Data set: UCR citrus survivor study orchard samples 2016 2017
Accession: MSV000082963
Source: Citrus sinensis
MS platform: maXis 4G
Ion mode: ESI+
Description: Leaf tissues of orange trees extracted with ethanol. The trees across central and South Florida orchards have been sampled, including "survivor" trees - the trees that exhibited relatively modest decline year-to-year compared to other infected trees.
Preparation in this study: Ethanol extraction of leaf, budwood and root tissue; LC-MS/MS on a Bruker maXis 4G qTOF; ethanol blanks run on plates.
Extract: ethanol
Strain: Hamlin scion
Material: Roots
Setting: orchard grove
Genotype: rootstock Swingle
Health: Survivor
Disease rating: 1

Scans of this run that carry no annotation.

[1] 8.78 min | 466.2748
250.1609 (100%)
466.2762 (99%)
229.0864 (43%)
251.1655 (18%)
234.1292 (17%)
449.2713 (11%)
316.2070 (10%)
235.1368 (9%)
451.2776 (8%)
450.2690 (7%)
119.0842 (6%)
363.2648 (6%)
317.2048 (6%)
410.2721 (6%)

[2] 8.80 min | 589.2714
589.2715 (100%)
571.2635 (52%)
572.2526 (18%)
541.2158 (17%)
234.1302 (14%)
336.1198 (13%)
556.2443 (11%)
117.0712 (11%)
531.2282 (11%)
381.2755 (9%)
324.1259 (9%)
306.0778 (8%)
187.1473 (7%)
542.2054 (7%)

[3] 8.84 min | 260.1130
229.0532 (100%)
228.0912 (76%)
249.1090 (56%)
237.0989 (38%)
227.0718 (37%)
205.0511 (34%)
258.1105 (32%)
219.0875 (26%)
217.0458 (21%)
243.0646 (21%)
230.0522 (18%)
213.0594 (17%)
200.0630 (15%)
229.0859 (14%)

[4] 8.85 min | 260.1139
229.0525 (100%)
228.0913 (98%)
249.1087 (79%)
237.0954 (58%)
227.0723 (56%)
258.1138 (49%)
201.0589 (40%)
213.0559 (33%)
205.0476 (24%)
219.0861 (23%)
243.0693 (21%)
229.0886 (21%)
204.0609 (20%)
189.0572 (20%)

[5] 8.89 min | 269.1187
228.0917 (100%)
237.0965 (83%)
249.1080 (47%)
260.1084 (36%)
213.0681 (22%)
207.0618 (20%)
229.2175 (17%)
153.0887 (17%)
161.1351 (17%)
249.7670 (17%)
159.9836 (16%)
186.0557 (16%)
117.0737 (15%)
212.1469 (15%)

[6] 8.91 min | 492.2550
250.1600 (100%)
251.1635 (20%)
252.1756 (20%)
234.1296 (17%)
235.1371 (16%)
181.0926 (7%)
220.1163 (6%)
196.1138 (5%)
253.1787 (5%)
206.0977 (3%)

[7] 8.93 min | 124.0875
124.0885 (100%)
100.0314 (10%)
84.9604 (9%)

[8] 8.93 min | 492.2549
250.1602 (100%)
252.1773 (25%)
251.1637 (24%)
235.1376 (17%)
220.1143 (15%)
234.1313 (14%)
196.1125 (11%)
253.1780 (5%)
198.1263 (4%)
236.1365 (3%)
181.0906 (3%)
205.0864 (3%)
317.1719 (3%)
329.1481 (3%)

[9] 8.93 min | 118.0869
118.0870 (100%)
90.9504 (3%)

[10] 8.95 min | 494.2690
250.1600 (100%)
252.1753 (50%)
220.1132 (16%)
251.1626 (13%)
234.1290 (11%)
235.1362 (11%)
303.1890 (11%)
196.1124 (10%)
253.1776 (9%)
221.1174 (7%)
181.0892 (5%)
198.1280 (4%)
245.0814 (4%)
227.0672 (4%)

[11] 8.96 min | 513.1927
513.1917 (100%)
227.0711 (31%)
411.1279 (28%)
245.0836 (24%)
259.0435 (21%)
510.2842 (16%)
412.1197 (11%)
228.0768 (7%)
225.0567 (7%)
282.1293 (7%)
511.3157 (7%)
246.0834 (6%)
281.0745 (6%)
334.2763 (6%)

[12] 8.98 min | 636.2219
335.1279 (100%)
324.0853 (79%)
636.2216 (54%)
336.1297 (26%)
325.0899 (16%)
196.1078 (8%)
634.2734 (7%)
181.0907 (6%)
353.1445 (5%)
303.1833 (5%)
405.1880 (5%)
266.1635 (5%)
335.0595 (5%)
257.0735 (4%)

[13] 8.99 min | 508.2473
250.1601 (100%)
508.2496 (68%)
316.2016 (21%)
235.1374 (16%)
220.1144 (13%)
251.1629 (13%)
196.1166 (11%)
232.1110 (9%)
317.2236 (9%)
257.0856 (9%)
303.1937 (8%)
329.1444 (8%)
182.0953 (8%)
194.1008 (8%)

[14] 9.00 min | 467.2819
229.0880 (100%)
449.2715 (39%)
247.0991 (21%)
230.0906 (15%)
339.2933 (14%)
211.0775 (11%)
450.2759 (10%)
250.1613 (7%)
214.0657 (5%)
155.0842 (5%)
183.0465 (5%)
205.0881 (4%)
340.3031 (4%)
167.0871 (4%)

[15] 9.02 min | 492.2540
250.1598 (100%)
252.1755 (26%)
234.1271 (25%)
251.1631 (16%)
235.1356 (15%)
196.1151 (14%)
313.1461 (14%)
220.1126 (6%)
257.0816 (6%)
180.0827 (5%)
253.1873 (4%)
215.0355 (4%)
206.0968 (4%)
221.1166 (4%)

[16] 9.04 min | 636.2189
324.0875 (100%)
335.1267 (72%)
636.2181 (31%)
336.1305 (16%)
634.2474 (10%)
452.2362 (8%)
570.1976 (7%)
517.4470 (7%)
154.9537 (6%)
394.6884 (6%)
624.4682 (6%)
281.0618 (6%)
218.0996 (6%)
598.1746 (6%)

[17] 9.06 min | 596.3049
313.1445 (100%)
578.2868 (31%)
245.0844 (23%)
496.2452 (23%)
596.3030 (23%)
314.1439 (18%)
250.1618 (18%)
257.0850 (18%)
196.1138 (16%)
508.2511 (16%)
259.1011 (13%)
271.0959 (11%)
440.1898 (11%)
454.2035 (10%)

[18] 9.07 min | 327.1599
327.1622 (100%)
239.0728 (26%)
271.0961 (24%)
285.1083 (21%)
297.1168 (15%)
183.0819 (13%)
211.0794 (9%)
229.0480 (7%)
259.1036 (7%)
241.0523 (6%)
255.0689 (6%)
260.1003 (5%)
269.1190 (5%)
179.0843 (5%)

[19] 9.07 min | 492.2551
250.1602 (100%)
252.1759 (28%)
251.1630 (19%)
235.1368 (12%)
234.1281 (9%)
313.1453 (8%)
220.1144 (6%)
257.0803 (5%)
196.1124 (3%)
259.0958 (3%)
219.1014 (3%)
236.1403 (3%)
183.1044 (2%)
197.1177 (2%)

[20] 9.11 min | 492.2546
250.1608 (100%)
251.1642 (19%)
235.1356 (17%)
234.1284 (14%)
220.1130 (13%)
252.1711 (4%)
221.1151 (3%)
236.1422 (3%)
196.1125 (3%)
205.0895 (2%)
195.1061 (2%)

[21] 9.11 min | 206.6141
204.1109 (100%)
195.1086 (24%)
149.0895 (7%)
172.0683 (6%)
205.0849 (5%)
181.1112 (5%)
100.9897 (5%)
195.1590 (4%)
146.9957 (4%)
151.0715 (4%)
199.1222 (4%)
136.1257 (4%)
205.1081 (4%)
143.9973 (3%)

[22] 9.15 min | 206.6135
204.1112 (100%)
195.1081 (48%)
107.0883 (8%)
186.1023 (7%)
146.9959 (6%)
173.1116 (5%)
79.0526 (4%)
81.0677 (4%)
205.1053 (4%)
95.0860 (4%)
140.0868 (3%)
162.0061 (3%)
161.0131 (3%)
181.1085 (3%)

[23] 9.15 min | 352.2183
352.2181 (100%)
195.1050 (34%)
204.1111 (24%)
164.1044 (8%)
213.1141 (8%)
333.2451 (7%)
186.0995 (6%)
319.1904 (6%)
95.0898 (6%)
315.2368 (5%)
350.2682 (4%)
172.1039 (4%)
232.1251 (3%)
190.1173 (3%)

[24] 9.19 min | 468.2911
252.1765 (100%)
196.1137 (78%)
468.2951 (62%)
412.2236 (42%)
181.0885 (30%)
250.1579 (27%)
413.2338 (22%)
253.1773 (19%)
180.0866 (13%)
313.2114 (11%)
466.2728 (10%)
195.1024 (10%)
339.2924 (10%)
168.0777 (9%)

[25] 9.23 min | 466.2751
250.1595 (100%)
466.2741 (91%)
235.1354 (24%)
229.0864 (19%)
251.1655 (19%)
234.1291 (11%)
230.0873 (9%)
394.1888 (9%)
449.2759 (8%)
313.1474 (7%)
368.1618 (7%)
339.2874 (7%)
306.1194 (6%)
220.1123 (6%)

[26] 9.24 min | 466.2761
466.2772 (100%)
250.1615 (73%)
229.0881 (39%)
220.1159 (15%)
235.1368 (15%)
449.2668 (12%)
313.1468 (11%)
316.2091 (11%)
196.1135 (10%)
251.1652 (8%)
339.2887 (7%)
172.1150 (7%)
234.1313 (7%)
159.0434 (6%)

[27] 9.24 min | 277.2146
277.2166 (100%)
253.1669 (21%)
210.9246 (18%)
234.9521 (16%)
264.1472 (14%)
265.0735 (13%)
260.1961 (11%)
274.1256 (11%)
233.9374 (11%)
255.1375 (11%)
271.0263 (11%)
248.0128 (10%)
185.0586 (10%)
231.9256 (10%)

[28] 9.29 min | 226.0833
212.0700 (100%)
214.0601 (36%)
203.0622 (27%)
224.0802 (21%)
131.0506 (18%)
213.0510 (16%)
214.7585 (16%)
206.0685 (15%)
211.0798 (15%)
193.0426 (14%)
216.1178 (13%)
199.0704 (12%)
181.0246 (11%)
107.0844 (11%)

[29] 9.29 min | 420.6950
341.1249 (100%)
350.1289 (36%)
332.1207 (28%)
342.1264 (8%)
375.1518 (5%)
387.1116 (4%)
333.1214 (4%)
419.1575 (4%)
351.1363 (4%)
350.0883 (4%)
341.3412 (4%)
359.1314 (4%)
257.0838 (3%)
313.1432 (3%)

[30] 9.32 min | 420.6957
341.1253 (100%)
350.1294 (46%)
332.1204 (36%)
342.1294 (10%)
387.1133 (9%)
375.1550 (5%)
419.1578 (5%)
332.3148 (5%)
351.1339 (4%)
375.6608 (3%)
321.1008 (2%)
369.1010 (2%)

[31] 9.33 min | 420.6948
341.1245 (100%)
350.1296 (44%)
332.1203 (32%)
342.1284 (8%)
419.1613 (7%)
375.1523 (4%)
343.1267 (4%)
369.1033 (4%)
333.1204 (3%)
359.1332 (3%)
405.1215 (3%)
351.1283 (3%)
313.1405 (3%)
257.0840 (2%)

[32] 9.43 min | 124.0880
124.0878 (100%)
118.0400 (14%)

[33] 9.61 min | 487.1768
245.0816 (100%)
487.1798 (81%)
246.0868 (30%)
187.0393 (13%)
243.1120 (11%)
217.0892 (9%)
230.0771 (9%)
386.4069 (8%)
454.1599 (8%)
191.0302 (8%)
253.0852 (8%)
267.1043 (7%)
431.1145 (7%)
188.0471 (6%)

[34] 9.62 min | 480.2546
252.1749 (100%)
424.1922 (65%)
480.2552 (60%)
196.1133 (40%)
253.1797 (32%)
184.1132 (25%)
425.2043 (20%)
181.0877 (19%)
318.2192 (14%)
250.1594 (13%)
198.1306 (12%)
182.0919 (11%)
248.1427 (10%)
312.1421 (9%)

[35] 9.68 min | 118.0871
118.0863 (100%)
76.9328 (8%)

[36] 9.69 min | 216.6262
205.1187 (100%)
214.1251 (77%)
196.1128 (24%)
95.0848 (19%)
214.0822 (14%)
118.0663 (14%)
193.0531 (13%)
128.0455 (13%)
156.9630 (13%)
172.9955 (13%)
192.9892 (12%)
180.9917 (12%)
93.0702 (11%)
170.0453 (11%)

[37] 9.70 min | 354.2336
354.2337 (100%)
196.1128 (8%)
214.1236 (8%)
205.1189 (7%)
349.2036 (7%)
110.9760 (5%)
174.1194 (5%)
95.0846 (5%)
121.0994 (4%)
289.2581 (4%)
317.2498 (3%)
191.1254 (3%)
349.0591 (3%)
79.0535 (3%)

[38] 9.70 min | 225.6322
214.1239 (100%)
205.1208 (76%)
196.1110 (44%)
182.1119 (23%)
223.1276 (20%)
174.1181 (15%)
95.0858 (11%)
202.0663 (10%)
105.0666 (9%)
157.1071 (9%)
211.9901 (8%)
182.0441 (8%)
196.0857 (8%)
213.0646 (7%)

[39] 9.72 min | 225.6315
205.1172 (100%)
214.1228 (77%)
196.1193 (12%)
164.1115 (10%)
81.0708 (9%)
187.1140 (8%)
192.1281 (8%)
223.1250 (8%)
191.1217 (7%)
143.9568 (6%)
218.8900 (6%)
128.9862 (5%)
166.1028 (5%)
159.0120 (5%)

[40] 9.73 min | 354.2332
354.2332 (100%)
196.1125 (14%)
214.1217 (5%)
205.1168 (5%)
187.1084 (3%)
137.1346 (2%)
110.9740 (2%)
123.0807 (2%)
317.2524 (2%)
83.0849 (2%)
81.0694 (2%)
135.1152 (1%)
109.0999 (1%)
323.1568 (1%)

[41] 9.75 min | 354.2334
354.2333 (100%)
132.0732 (5%)
174.1289 (4%)
205.1184 (3%)
157.0218 (3%)
214.1026 (3%)
139.0516 (3%)
325.1537 (3%)
75.0795 (3%)
166.0776 (3%)
349.2108 (3%)
196.1143 (3%)
313.1915 (3%)
107.0564 (2%)

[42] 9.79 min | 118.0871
118.0877 (100%)
114.0216 (11%)
76.9312 (8%)
94.9419 (7%)

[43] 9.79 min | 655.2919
275.0912 (100%)
233.0817 (92%)
196.1123 (24%)
381.2105 (21%)
276.0930 (19%)
427.2207 (14%)
234.0869 (14%)
229.0873 (13%)
339.1627 (12%)
217.0518 (11%)
373.2425 (9%)
306.1532 (6%)
124.0842 (6%)
181.0840 (6%)

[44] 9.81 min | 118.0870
118.0887 (100%)
94.9485 (9%)
104.0357 (9%)

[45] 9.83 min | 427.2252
427.2254 (100%)
381.2076 (71%)
382.2158 (9%)
425.3501 (5%)
325.1356 (4%)
397.2419 (4%)
422.2150 (4%)
425.3889 (4%)
384.2243 (4%)
101.0686 (4%)
412.7491 (4%)
233.0640 (4%)
339.1095 (4%)
351.1615 (4%)

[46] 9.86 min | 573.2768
250.1604 (100%)
235.1364 (14%)
251.1630 (13%)
324.1260 (12%)
234.1297 (12%)
573.2749 (7%)
220.1133 (6%)
308.0898 (5%)
294.0796 (4%)
325.1269 (3%)
236.1367 (2%)
252.1666 (2%)

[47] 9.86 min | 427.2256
381.2068 (100%)
427.2267 (71%)
382.2206 (17%)
235.1432 (13%)
284.0551 (13%)
324.0857 (13%)
325.1492 (12%)
322.1102 (11%)
269.0830 (11%)
259.1037 (10%)
425.2116 (10%)
213.0954 (10%)
285.0617 (10%)
339.0806 (9%)

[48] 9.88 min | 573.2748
250.1600 (100%)
324.1252 (18%)
251.1640 (17%)
235.1353 (14%)
234.1321 (9%)
220.1131 (8%)
573.2764 (8%)
308.0934 (5%)
294.0792 (5%)
309.1011 (4%)
221.1168 (4%)
325.1273 (4%)
86.0987 (4%)
236.1375 (3%)

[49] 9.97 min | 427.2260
427.2262 (100%)
257.0823 (5%)
313.1460 (5%)
376.6554 (5%)
147.1198 (4%)
349.1108 (4%)
425.2358 (4%)
245.0782 (4%)
277.1494 (3%)
356.1135 (3%)
143.0779 (3%)
172.9042 (3%)
289.9854 (3%)
388.6726 (3%)

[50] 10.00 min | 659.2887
659.2856 (100%)
403.1884 (14%)
656.2929 (9%)
657.3052 (7%)
639.3035 (6%)
656.3961 (6%)
404.1938 (3%)
583.2531 (3%)
638.3086 (3%)
405.1940 (3%)
657.3693 (2%)
382.3130 (2%)
655.3998 (2%)
441.1414 (2%)

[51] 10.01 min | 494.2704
252.1757 (100%)
253.1797 (26%)
196.1114 (15%)
184.1157 (11%)
309.1497 (10%)
181.0880 (9%)
494.2708 (7%)
182.0986 (7%)
260.1042 (7%)
408.1703 (6%)
259.1036 (6%)
463.1440 (5%)
492.2738 (5%)
438.2113 (5%)

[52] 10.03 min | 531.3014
250.1595 (100%)
252.1762 (72%)
443.2484 (33%)
235.1375 (31%)
251.1608 (23%)
531.3024 (20%)
234.1302 (17%)
387.1915 (13%)
196.1123 (11%)
444.2499 (10%)
236.1426 (9%)
445.2574 (9%)
393.2025 (8%)
376.1907 (7%)

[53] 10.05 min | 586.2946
586.2946 (100%)
335.1240 (10%)
334.1169 (9%)
336.1286 (4%)
476.2208 (3%)
381.1999 (3%)
506.1125 (2%)
342.2112 (2%)
583.2969 (2%)
387.3964 (2%)
403.1800 (2%)
314.1499 (2%)
259.1013 (2%)
403.1491 (2%)

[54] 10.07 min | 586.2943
586.2946 (100%)
335.1257 (15%)
327.1570 (9%)
259.0791 (7%)
334.1149 (7%)
201.0537 (6%)
250.1628 (6%)
319.1023 (6%)
389.3506 (5%)
309.0817 (5%)
313.2261 (5%)
569.5266 (5%)
314.0850 (4%)
146.1091 (4%)

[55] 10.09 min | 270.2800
216.1466 (100%)
246.0964 (100%)
139.0762 (89%)
134.0605 (71%)
191.0673 (64%)
223.1230 (57%)
230.2568 (46%)

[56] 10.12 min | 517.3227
250.1609 (100%)
251.1642 (22%)
235.1357 (17%)
234.1296 (14%)
517.3246 (12%)
220.1138 (8%)
236.1398 (4%)
181.0896 (4%)
196.1098 (4%)
515.2765 (3%)
266.1512 (3%)
373.1687 (3%)
515.3457 (2%)
515.2440 (2%)

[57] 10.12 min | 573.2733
324.1242 (100%)
325.1287 (24%)
573.2723 (14%)
250.1539 (11%)
270.0762 (8%)
306.1148 (6%)
326.1343 (5%)
316.2045 (4%)
252.1745 (4%)
317.2106 (4%)
235.1162 (3%)
436.3288 (3%)
396.2534 (3%)
309.0981 (3%)

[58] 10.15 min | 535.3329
252.1760 (100%)
250.1613 (79%)
535.3311 (35%)
253.1799 (26%)
251.1644 (18%)
235.1380 (15%)
234.1279 (14%)
229.0869 (13%)
196.1115 (11%)
533.3176 (10%)
180.0852 (7%)
264.1448 (7%)
517.3278 (7%)
168.0833 (6%)

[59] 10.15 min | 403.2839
403.2854 (100%)
345.2452 (17%)
283.1305 (14%)
232.1357 (14%)
382.8661 (14%)
85.8762 (14%)
310.1314 (13%)
189.0582 (13%)
195.0545 (12%)
379.0725 (12%)
156.0484 (12%)
199.1052 (11%)
228.0745 (11%)
323.1275 (11%)

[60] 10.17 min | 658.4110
658.4075 (100%)
306.1487 (57%)
375.2548 (36%)
266.1544 (22%)
181.0904 (19%)
419.2245 (17%)
196.1120 (16%)
376.2595 (13%)
302.1760 (11%)
308.0950 (10%)
656.4021 (10%)
351.1591 (9%)
121.0296 (8%)
403.1924 (7%)
